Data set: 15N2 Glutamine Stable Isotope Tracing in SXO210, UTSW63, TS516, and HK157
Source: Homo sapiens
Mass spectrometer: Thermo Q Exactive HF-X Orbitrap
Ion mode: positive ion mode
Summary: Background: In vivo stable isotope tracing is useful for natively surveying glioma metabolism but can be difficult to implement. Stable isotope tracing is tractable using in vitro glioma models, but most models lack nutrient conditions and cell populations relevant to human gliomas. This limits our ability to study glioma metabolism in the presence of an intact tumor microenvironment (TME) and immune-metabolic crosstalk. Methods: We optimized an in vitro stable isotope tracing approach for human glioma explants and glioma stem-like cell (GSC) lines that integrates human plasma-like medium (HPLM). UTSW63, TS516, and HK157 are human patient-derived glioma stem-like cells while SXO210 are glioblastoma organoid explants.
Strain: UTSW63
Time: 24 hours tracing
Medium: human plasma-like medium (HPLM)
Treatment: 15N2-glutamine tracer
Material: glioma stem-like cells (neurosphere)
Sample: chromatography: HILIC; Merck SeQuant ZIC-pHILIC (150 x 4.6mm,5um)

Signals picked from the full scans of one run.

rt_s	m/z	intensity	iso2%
133	348.325	3.5e4	-
133	94.065	3.1e4	-
133	116.107	2.7e4	-
133	427.360	2.1e4	-
135	208.117	8.3e4	-
135	225.961	3.7e4	-
136	763.598	3.2e4	-
136	209.988	3.1e4	-
136	504.247	2.0e4	-
136	838.629	1.9e4	-
137	242.077	5.9e4	-
137	98.096	3.5e4	-
137	133.101	3.3e4	-
137	296.100	2.4e4	-
137	798.597	2.0e4	-
139	304.289	9.3e4	-
139	146.081	5.2e4	-
139	216.978	3.7e4	-
139	130.050	3.0e4	-
139	277.190	3.0e4	-
139	107.085	3.0e4	-
139	486.292	3.0e4	-
139	794.566	2.4e4	-
139	751.544	1.9e4	-
139	232.952	1.9e4	-
140	395.178	4.1e4	-
140	270.102	3.6e4	-
140	452.275	3.5e4	-
140	745.590	3.4e4	-
140	314.145	2.9e4	-
140	419.314	2.9e4	-
140	716.520	2.8e4	-
140	154.086	2.7e4	-
140	770.602	2.7e4	-
140	160.096	2.6e4	-
140	578.520	2.1e4	-
140	186.185	2.1e4	-
140	211.136	2.1e4	-
140	162.076	2.0e4	-
141	90.074	4.1e4	-
141	213.159	3.6e4	-
141	146.980	3.5e4	-
141	135.101	3.2e4	-
141	179.063	3.0e4	-
142	247.033	2.4e4	-
142	212.152	2.4e4	-
143	482.234	2.7e4	-
143	193.133	2.4e4	-
143	144.065	2.3e4	-
143	153.090	1.8e4	-
144	322.076	3.4e4	-
144	272.294	3.1e4	-
144	663.451	3.0e4	-
144	145.097	2.8e4	-
144	128.081	2.2e4	-
146	114.055	2.4e4	-
146	719.575	2.3e4	-
147	118.067	2.9e4	-
147	82.945	2.8e4	-
147	227.211	2.4e4	-
147	223.080	2.0e4	-
148	383.216	3.0e4	-
148	448.117	2.6e4	-
148	139.123	2.5e4	-
148	729.587	2.3e4	-
148	218.153	2.2e4	-
148	550.626	2.1e4	-
149	193.001	2.0e5	-
149	194.997	9.1e4	-
149	304.289	7.8e4	-
149	127.061	3.6e4	-
149	368.062	3.6e4	-
149	206.066	3.5e4	-
149	248.035	3.0e4	-
149	770.506	2.6e4	-
149	83.046	2.1e4	-
149	214.252	2.0e4	-
150	365.206	2.7e4	-
150	212.100	2.5e4	-
151	836.611	3.0e4	-
151	716.519	2.9e4	-
151	596.289	2.9e4	-
151	304.329	2.5e4	-
151	94.065	2.3e4	-
151	318.278	2.2e4	-
153	230.957	6.7e4	-
153	102.055	2.7e4	-
153	242.284	2.4e4	-
153	202.216	2.2e4	-
153	792.563	2.1e4	-
153	250.987	2.0e4	-
154	601.244	4.0e4	-
154	232.952	2.6e4	-
154	76.075	2.3e4	-
155	208.020	3.2e4	-
155	250.024	2.9e4	-
155	216.159	2.7e4	-
155	184.144	2.4e4	-
155	358.366	2.4e4	-
155	210.028	2.3e4	-
155	170.117	2.1e4	-
156	130.086	1.9e5	-
156	148.096	1.7e5	-
156	214.983	9.5e4	-
156	112.075	2.7e4	-
156	304.271	2.1e4	-
157	75.043	3.6e4	-
157	207.097	2.7e4	-
157	237.195	2.6e4	-
157	742.535	2.4e4	-
157	115.086	2.3e4	-
157	135.080	2.1e4	-
157	482.403	2.1e4	-
158	167.092	1.5e5	-
158	142.086	2.3e4	-
160	146.980	4.3e4	-
160	262.936	2.7e4	-
160	212.151	2.3e4	-
160	137.045	2.2e4	-
160	813.542	1.9e4	-
161	98.984	2.3e4	-
161	727.544	2.0e4	-
161	127.086	2.0e4	-
161	194.084	1.9e4	-
162	187.126	4.8e4	-
162	126.970	3.9e4	-
162	131.117	3.6e4	-
162	796.522	2.6e4	-
162	232.060	2.4e4	-
162	465.143	2.1e4	-
163	237.115	2.7e4	-
163	135.116	2.3e4	-
163	834.595	1.9e4	-
163	119.085	1.9e4	-
163	129.102	1.9e4	-
164	339.288	5.3e4	-
164	114.893	3.1e4	-
164	155.081	2.0e4	-
164	310.309	2.0e4	-
164	185.164	1.9e4	-
164	227.194	1.9e4	-
165	209.153	2.7e4	-
165	116.107	2.2e4	-
165	524.296	2.2e4	-
165	562.341	2.2e4	-
167	72.044	4.0e4	-
167	252.143	2.7e4	-
167	113.059	2.5e4	-
167	790.619	2.0e4	-
168	223.117	4.6e4	-
168	117.065	3.1e4	-
168	160.096	2.4e4	-
168	141.912	2.3e4	-
168	838.628	2.2e4	-
168	330.335	2.2e4	-
168	419.314	2.1e4	-
169	212.088	2.7e4	-
169	235.118	2.2e4	-
169	241.936	2.2e4	-
169	238.140	2.0e4	-
170	261.073	2.9e4	-
171	320.293	8.4e4	-
171	259.128	4.6e4	-
171	212.100	3.6e4	-
171	97.065	2.2e4	-
173	193.001	1.9e5	-
173	245.099	1.2e5	-
173	139.987	7.2e4	-
173	98.096	3.0e4	-
173	756.586	2.1e4	-
173	226.054	2.1e4	-
173	725.527	2.0e4	-
174	168.065	5.5e4	-
174	118.068	2.3e4	-
174	780.587	2.2e4	-
174	296.099	2.0e4	-
175	74.097	8.7e4	-
175	255.206	2.0e4	-
176	134.060	3.2e4	-
176	240.881	2.8e4	-
176	96.080	2.4e4	-
176	157.097	2.0e4	-
176	76.075	2.0e4	-
177	142.116	8.2e4	-
177	198.148	4.5e4	-
177	228.268	3.3e4	-
177	150.054	2.9e4	-
177	94.065	2.2e4	-
177	428.371	2.0e4	-
177	798.598	2.0e4	-
177	141.144	1.9e4	-
178	209.012	1.2e5	-
178	304.310	5.0e4	-
178	212.100	4.3e4	-
178	139.111	3.3e4	-
178	250.987	2.8e4	-
178	363.288	2.7e4	-
178	771.570	2.5e4	-
178	250.177	2.3e4	-
178	277.190	2.1e4	-
178	840.571	2.1e4	-
180	355.062	1.9e5	-
180	106.086	1.4e5	-
180	116.070	1.0e5	-
180	163.075	2.0e4	-
180	98.984	1.9e4	-
180	341.304	1.8e4	-
181	152.070	1.0e5	-
181	304.203	2.5e4	-
181	115.086	2.2e4	-
181	815.632	2.0e4	-
182	189.086	5.5e4	-
182	238.092	5.3e4	-
182	137.045	3.5e4	-
182	116.107	2.5e4	-
182	159.112	2.3e4	-
182	214.098	2.1e4	-
182	153.090	2.0e4	-
182	816.571	1.9e4	-
183	304.288	3.6e4	-
183	75.067	3.4e4	-
183	89.115	2.9e4	-
183	212.152	2.7e4	-
183	321.297	2.3e4	-
183	783.606	1.9e4	-
184	192.138	3.1e4	-
184	181.993	2.8e4	-
184	147.076	2.3e4	-
184	76.075	2.1e4	-
184	72.081	2.0e4	-
184	127.073	1.8e4	-
185	212.089	3.0e4	-
185	129.065	2.7e4	-
185	186.221	1.9e4	-
187	142.122	2.5e4	-
187	190.125	2.1e4	-
187	756.585	2.0e4	-
187	83.074	1.9e4	-
188	138.066	4.1e4	-
188	342.371	1.9e4	-
189	88.050	2.5e5	-
189	289.946	8.7e4	-
189	182.190	2.8e4	-
189	218.153	2.5e4	-
189	103.131	2.1e4	-
189	73.040	2.1e4	-
189	99.080	2.0e4	-
190	246.889	1.8e4	-
191	244.262	4.5e4	-
191	773.621	2.2e4	-
191	119.085	2.1e4	-
192	263.095	2.8e4	-
192	158.081	2.3e4	-
192	115.050	2.0e4	-
194	239.148	3.3e4	-
194	98.071	2.7e4	-
194	242.283	2.4e4	-
194	798.597	2.3e4	-
194	211.136	2.2e4	-
194	526.429	1.9e4	-
195	212.037	2.8e4	-
195	300.962	2.4e4	-
195	241.935	2.3e4	-
195	166.086	2.3e4	-
195	98.984	2.2e4	-
195	226.054	2.1e4	-
196	198.079	2.3e5	-
196	236.034	4.3e4	-
196	247.033	2.1e4	-
196	604.535	2.0e4	-
197	212.100	3.5e4	-
197	239.138	2.5e4	-
197	194.084	2.1e4	-
198	101.071	1.7e5	-
198	193.133	2.7e4	-
198	780.588	2.5e4	-
198	220.060	2.4e4	-
198	285.333	2.3e4	-
198	127.086	2.3e4	-
198	194.153	2.1e4	-
198	230.988	2.1e4	-
198	92.057	2.1e4	-
199	365.205	2.7e4	-
199	703.543	1.8e4	-
201	202.216	2.6e4	-
201	275.276	2.1e4	-
201	344.227	1.9e4	-
202	140.106	5.2e4	-
202	118.065	4.4e4	-
202	207.158	2.8e4	-
202	297.153	2.6e4	-
202	212.164	1.9e4	-
203	224.907	5.3e4	-
203	167.154	2.8e4	-
203	251.184	2.0e4	-
203	123.099	1.9e4	-
204	232.065	5.8e4	-
204	98.096	2.7e4	-
204	208.020	2.3e4	-
205	383.216	3.1e4	-
205	301.104	2.8e4	-
205	210.184	2.3e4	-
205	94.065	2.1e4	-
205	242.283	2.1e4	-
205	318.299	2.0e4	-
206	108.080	4.6e4	-
206	138.091	1.9e4	-
208	245.137	6.3e4	-
208	244.190	5.3e4	-
208	246.962	3.4e4	-
208	775.638	1.9e4	-
208	254.222	1.9e4	-
209	212.089	2.9e4	-
209	482.403	2.4e4	-
209	226.903	2.3e4	-
209	742.535	2.2e4	-
209	115.050	2.2e4	-
209	162.076	2.0e4	-
210	112.086	1.6e5	-
210	285.129	6.4e4	-
210	224.850	4.5e4	-
210	227.127	4.1e4	-
210	214.098	2.7e4	-
210	123.080	2.7e4	-
210	144.065	2.6e4	-
210	158.173	2.4e4	-
210	153.138	2.1e4	-
211	173.078	2.6e4	-
211	123.091	2.0e4	-
211	606.367	1.9e4	-
212	225.051	1.7e5	-
212	156.076	2.7e4	-
212	141.110	2.1e4	-
212	98.071	1.9e4	-
213	224.848	4.6e4	-
213	251.991	4.3e4	-
213	319.135	4.0e4	-
213	628.380	2.5e4	-
213	241.935	2.5e4	-
213	237.195	2.5e4	-
213	154.122	2.3e4	-
213	160.096	2.2e4	-
213	171.137	1.9e4	-
215	141.912	2.3e4	-
215	179.063	1.9e4	-
215	716.519	1.9e4	-
216	215.124	2.7e4	-
217	146.081	1.4e5	-
217	198.185	2.7e4	-
217	507.009	2.7e4	-
217	211.136	2.3e4	-
217	747.569	2.3e4	-
217	796.582	2.1e4	-
217	83.074	2.0e4	-
217	87.080	1.8e4	-
218	273.972	1.5e5	-
218	197.967	4.3e4	-
218	262.863	3.3e4	-
218	351.098	2.3e4	-
218	212.038	2.1e4	-
218	604.535	2.1e4	-
218	239.138	1.9e4	-
219	252.048	3.1e4	-
219	156.138	2.7e4	-
219	227.182	2.2e4	-
221	139.914	1.8e5	-
221	236.017	6.3e4	-
221	145.097	3.0e4	-
221	606.367	2.4e4	-
221	212.164	2.1e4	-
221	135.901	2.1e4	-
222	214.035	6.9e4	-
222	114.893	4.5e4	-
222	213.941	3.7e4	-
222	284.988	3.7e4	-
222	421.172	3.0e4	-
222	300.962	2.3e4	-
222	766.534	2.2e4	-
222	202.143	2.2e4	-
222	224.891	2.1e4	-
222	72.081	1.8e4	-
223	252.108	8.3e4	-
223	273.072	7.2e4	-
223	584.353	2.4e4	-
223	111.044	2.4e4	-
223	178.035	2.3e4	-
223	277.190	1.9e4	-
223	212.153	1.9e4	-
224	257.098	2.0e5	-
224	217.106	1.2e5	-
224	167.078	5.1e4	-
224	197.873	2.1e4	-
224	194.005	1.9e4	-
225	257.999	7.7e4	-
225	173.080	6.5e4	-
225	151.096	3.4e4	-
225	252.143	2.0e4	-
225	152.106	2.0e4	-
226	114.892	5.5e4	-
226	212.099	3.6e4	-
